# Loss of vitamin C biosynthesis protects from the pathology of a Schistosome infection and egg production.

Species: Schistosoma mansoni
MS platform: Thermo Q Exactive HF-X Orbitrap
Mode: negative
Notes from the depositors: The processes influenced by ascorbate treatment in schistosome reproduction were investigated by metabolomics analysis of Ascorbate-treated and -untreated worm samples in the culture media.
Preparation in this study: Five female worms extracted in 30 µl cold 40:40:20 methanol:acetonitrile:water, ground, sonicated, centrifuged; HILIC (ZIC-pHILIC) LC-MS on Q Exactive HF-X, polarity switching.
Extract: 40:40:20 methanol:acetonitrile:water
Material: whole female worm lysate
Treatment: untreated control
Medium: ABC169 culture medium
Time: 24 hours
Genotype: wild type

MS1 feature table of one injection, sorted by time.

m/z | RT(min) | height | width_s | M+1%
77.886 | 5.47 | 3.9e5 | 10 | -
225.405 | 5.49 | 1.6e6 | 14 | -
203.082 | 5.49 | 1.5e6 | 6 | -
89.246 | 5.49 | 9.5e5 | 7 | -
247.014 | 5.49 | 8.5e5 | 20 | -
89.721 | 5.49 | 5.8e5 | 11 | -
88.335 | 5.49 | 5.4e5 | 14 | -
88.804 | 5.49 | 5.4e5 | 8 | -
77.875 | 5.49 | 3.3e5 | 17 | -
115.021 | 5.51 | 2.6e6 | 17 | -
228.925 | 5.51 | 2.0e6 | 8 | -
199.038 | 5.51 | 1.0e6 | 9 | -
214.947 | 5.51 | 9.5e5 | 8 | -
324.904 | 5.51 | 8.9e5 | 6 | -
120.038 | 5.51 | 6.3e5 | 101 | -
308.927 | 5.51 | 5.8e5 | 6 | -
77.818 | 5.51 | 3.7e5 | 20 | -
111.947 | 5.52 | 2.8e6 | 10 | -
81.953 | 5.52 | 1.2e6 | 7 | -
192.965 | 5.52 | 7.3e5 | 7 | -
186.049 | 5.52 | 6.4e5 | 6 | -
306.069 | 5.52 | 5.5e5 | 10 | -
257.240 | 5.52 | 5.3e5 | 11 | -
119.037 | 5.52 | 4.0e5 | 35 | -
371.035 | 5.54 | 2.0e6 | 9 | -
227.202 | 5.54 | 5.0e5 | 15 | -
255.239 | 5.54 | 4.9e5 | 14 | -
176.984 | 5.56 | 8.8e5 | 10 | -
181.072 | 5.56 | 4.9e5 | 8 | -
281.249 | 5.56 | 4.1e5 | 18 | -
447.090 | 5.58 | 2.6e6 | 9 | 22
229.135 | 5.58 | 1.2e6 | 11 | -
92.051 | 5.58 | 1.2e6 | 8 | -
325.071 | 5.58 | 1.0e6 | 10 | -
94.986 | 5.58 | 8.2e5 | 12 | -
192.958 | 5.58 | 4.8e5 | 8 | -
93.973 | 5.58 | 3.5e5 | 11 | -
237.097 | 5.60 | 1.9e6 | 19 | -
237.083 | 5.60 | 1.8e6 | 14 | -
313.071 | 5.60 | 4.1e5 | 6 | -
286.062 | 5.62 | 2.8e6 | 14 | -
229.083 | 5.62 | 7.5e5 | 10 | -
335.069 | 5.66 | 7.5e5 | 15 | -
281.099 | 5.66 | 5.7e5 | 9 | -
237.077 | 5.66 | 5.0e5 | 8 | -
130.051 | 5.66 | 3.4e5 | 7 | -
89.515 | 5.66 | 1.7e5 | 11 | -
319.095 | 5.67 | 2.6e6 | 11 | -
170.833 | 5.67 | 1.4e6 | 6 | -
99.009 | 5.67 | 1.3e6 | 7 | -
168.836 | 5.67 | 9.4e5 | 5 | -
172.830 | 5.67 | 5.7e5 | 5 | -
130.090 | 5.67 | 5.6e5 | 16 | -
127.001 | 5.67 | 4.1e5 | 9 | -
125.900 | 5.67 | 3.1e5 | 9 | -
217.083 | 5.69 | 4.6e5 | 10 | -
136.007 | 5.71 | 5.1e5 | 9 | -
93.973 | 5.71 | 4.0e5 | 7 | -
513.145 | 5.73 | 2.8e6 | 11 | 17
427.139 | 5.73 | 2.7e6 | 7 | 19
189.088 | 5.73 | 1.1e6 | 11 | -
225.407 | 5.73 | 9.2e5 | 21 | -
389.125 | 5.73 | 4.6e5 | 9 | -
192.067 | 5.73 | 3.3e5 | 29 | -
77.830 | 5.73 | 2.5e5 | 7 | -
234.107 | 5.73 | 2.3e5 | 6 | -
99.009 | 5.75 | 2.7e6 | 5 | -
188.992 | 5.75 | 1.6e6 | 8 | -
189.035 | 5.75 | 1.5e6 | 6 | -
146.046 | 5.75 | 1.2e6 | 10 | -
272.046 | 5.75 | 8.0e5 | 6 | -
102.020 | 5.75 | 7.4e5 | 14 | -
317.068 | 5.75 | 6.6e5 | 5 | -
259.073 | 5.75 | 5.8e5 | 10 | -
111.020 | 5.75 | 4.5e5 | 16 | -
149.047 | 5.75 | 4.2e5 | 10 | -
337.044 | 5.75 | 4.1e5 | 9 | -
190.047 | 5.75 | 3.3e5 | 8 | -
299.092 | 5.75 | 2.6e5 | 6 | -
273.042 | 5.77 | 2.8e6 | 6 | -
75.009 | 5.77 | 1.6e6 | 10 | -
302.057 | 5.77 | 9.9e5 | 5 | -
377.090 | 5.77 | 9.6e5 | 5 | -
333.064 | 5.77 | 9.1e5 | 6 | -
453.166 | 5.77 | 8.3e5 | 7 | -
152.996 | 5.77 | 7.1e5 | 7 | -
124.991 | 5.77 | 5.6e5 | 7 | -
152.002 | 5.77 | 4.7e5 | 6 | -
145.062 | 5.77 | 4.6e5 | 14 | -
137.024 | 5.77 | 4.4e5 | 14 | -
171.139 | 5.77 | 3.6e5 | 14 | -
494.193 | 5.77 | 3.0e5 | 5 | -
139.007 | 5.77 | 2.5e5 | 5 | -
140.986 | 5.77 | 2.3e5 | 10 | -
113.996 | 5.77 | 2.3e5 | 5 | -
376.093 | 5.77 | 2.1e5 | 5 | -
137.987 | 5.79 | 1.5e6 | 8 | -
152.886 | 5.79 | 9.8e5 | 5 | -
448.179 | 5.79 | 8.3e5 | 9 | -
175.072 | 5.79 | 7.5e5 | 11 | -
